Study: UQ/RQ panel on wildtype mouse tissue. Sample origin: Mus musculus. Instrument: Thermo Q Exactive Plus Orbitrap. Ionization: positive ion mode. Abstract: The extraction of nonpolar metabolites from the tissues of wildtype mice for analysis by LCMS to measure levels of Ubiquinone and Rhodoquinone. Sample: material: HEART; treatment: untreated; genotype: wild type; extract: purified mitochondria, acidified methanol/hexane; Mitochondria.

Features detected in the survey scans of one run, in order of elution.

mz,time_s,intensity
809.700,273,3.9e4
821.572,273,3.8e4
625.524,273,3.8e4
902.816,273,3.7e4
621.546,273,3.7e4
996.800,273,3.6e4
675.522,273,3.6e4
933.702,273,3.5e4
630.540,273,3.4e4
932.696,273,3.3e4
988.749,273,3.2e4
930.730,273,3.2e4
683.425,273,3.1e4
994.761,273,3.1e4
779.677,273,3.0e4
879.750,273,2.9e4
935.725,273,2.7e4
998.787,273,2.7e4
818.473,273,2.6e4
823.597,273,2.5e4
749.654,273,1.7e4
743.614,273,6.3e4
609.572,273,6.1e4
826.676,273,6.0e4
606.562,273,5.8e4
654.576,273,5.8e4
918.725,273,5.8e4
871.713,273,5.7e4
776.664,273,5.6e4
917.700,273,5.3e4
616.574,273,5.3e4
887.684,273,5.2e4
775.590,273,5.2e4
606.381,273,5.2e4
801.646,273,5.1e4
876.633,273,5.0e4
893.736,273,4.7e4
741.610,273,4.7e4
944.737,273,4.6e4
946.764,273,4.6e4
657.558,273,4.6e4
915.723,273,4.4e4
948.773,273,4.3e4
669.543,273,4.3e4
880.748,273,4.2e4
912.746,273,4.1e4
927.752,273,3.8e4
913.727,273,3.8e4
819.602,273,3.7e4
671.566,273,3.6e4
649.593,273,3.6e4
969.749,273,3.3e4
781.678,273,3.0e4
987.731,273,3.0e4
849.599,273,2.9e4
677.597,273,2.7e4
965.718,273,2.4e4
807.704,273,2.1e4
748.665,273,2.1e4
854.599,273,1.9e4
763.680,273,1.8e4
765.534,273,1.6e4
780.692,274,6.1e4
910.760,274,6.1e4
640.589,274,6.0e4
742.612,274,5.9e4
753.677,274,5.9e4
666.625,274,5.0e4
698.597,274,4.6e4
668.619,274,4.4e4
729.244,274,4.1e4
649.584,274,3.9e4
782.680,274,3.4e4
757.469,274,1.9e4
757.268,274,1.6e4
722.650,274,5.7e4
956.845,274,4.8e4
733.540,274,4.5e4
777.542,274,3.8e4
811.694,274,3.7e4
978.797,274,3.5e4
739.651,274,3.4e4
697.220,274,2.6e4
731.426,274,1.8e4
707.631,275,5.7e4
753.515,275,5.2e4
600.458,275,4.0e4
883.718,275,3.2e4
750.509,275,2.9e4
806.702,275,2.9e4
620.565,275,2.7e4
704.504,275,2.0e4
861.498,275,2.0e4
722.502,276,6.3e4
765.673,276,4.3e4
892.756,276,3.5e4
904.709,276,3.0e4
691.037,276,2.3e4
908.748,276,4.9e4
735.524,276,4.5e4
909.739,276,4.0e4
854.723,276,1.6e4
749.081,277,1.4e4
611.459,277,5.5e4
614.546,277,3.0e4
644.210,278,5.0e4
650.615,278,4.8e4
630.564,278,4.5e4
790.682,278,3.2e4
658.505,278,3.2e4
901.725,278,2.4e4
797.675,278,2.2e4
692.620,278,1.8e4
632.473,278,1.7e4
669.621,278,1.6e4
768.471,278,1.6e4
642.510,279,6.0e4
636.557,279,5.4e4
669.416,279,4.8e4
672.514,279,4.3e4
800.637,279,4.0e4
865.734,279,3.2e4
770.621,279,3.1e4
798.657,279,3.1e4
717.545,279,3.0e4
650.440,279,3.0e4
726.592,279,2.6e4
661.509,279,2.5e4
876.646,279,2.4e4
753.660,279,2.3e4
974.757,279,2.0e4
655.568,279,1.7e4
926.794,279,6.3e4
746.662,279,5.9e4
600.466,279,4.2e4
927.773,279,3.6e4
840.561,279,3.5e4
652.448,279,2.8e4
691.523,279,2.6e4
783.655,279,2.6e4
929.722,279,2.5e4
932.735,279,2.0e4
935.751,280,5.0e4
748.540,280,4.8e4
804.688,280,3.4e4
689.506,280,5.8e4
791.547,280,5.7e4
895.722,280,5.3e4
780.552,280,4.4e4
863.609,280,3.6e4
836.718,281,4.3e4
756.346,282,4.5e4
765.382,282,5.4e4
662.958,283,6.0e4
606.387,283,6.0e4
666.345,283,5.0e4
806.559,283,4.1e4
643.371,283,4.0e4
900.726,283,3.7e4
758.352,283,3.4e4
634.443,283,5.5e4
857.329,283,4.7e4
850.377,284,6.1e4
852.373,284,4.7e4
841.518,285,6.3e4
855.333,285,4.6e4
814.646,285,5.8e4
934.730,285,5.0e4
669.419,285,4.1e4
780.549,285,3.8e4
636.596,286,4.7e4
635.461,286,3.6e4
748.547,286,3.4e4
601.472,286,2.4e4
696.472,286,4.2e4
725.500,286,4.1e4
730.563,286,4.0e4
896.743,286,3.6e4
818.701,286,3.4e4
626.580,286,3.4e4
639.492,286,3.0e4
867.711,286,3.0e4
761.201,286,2.6e4
611.459,286,2.3e4
954.771,286,2.2e4
826.682,286,2.1e4
924.266,286,1.6e4
891.681,286,1.6e4
852.408,286,1.4e4
784.673,287,5.7e4
850.754,287,4.7e4
815.656,287,4.4e4
757.645,287,4.1e4
701.528,287,3.8e4
760.565,287,3.7e4
919.715,287,3.4e4
946.734,287,3.2e4
871.723,287,3.1e4
719.541,287,3.1e4
909.707,287,2.9e4
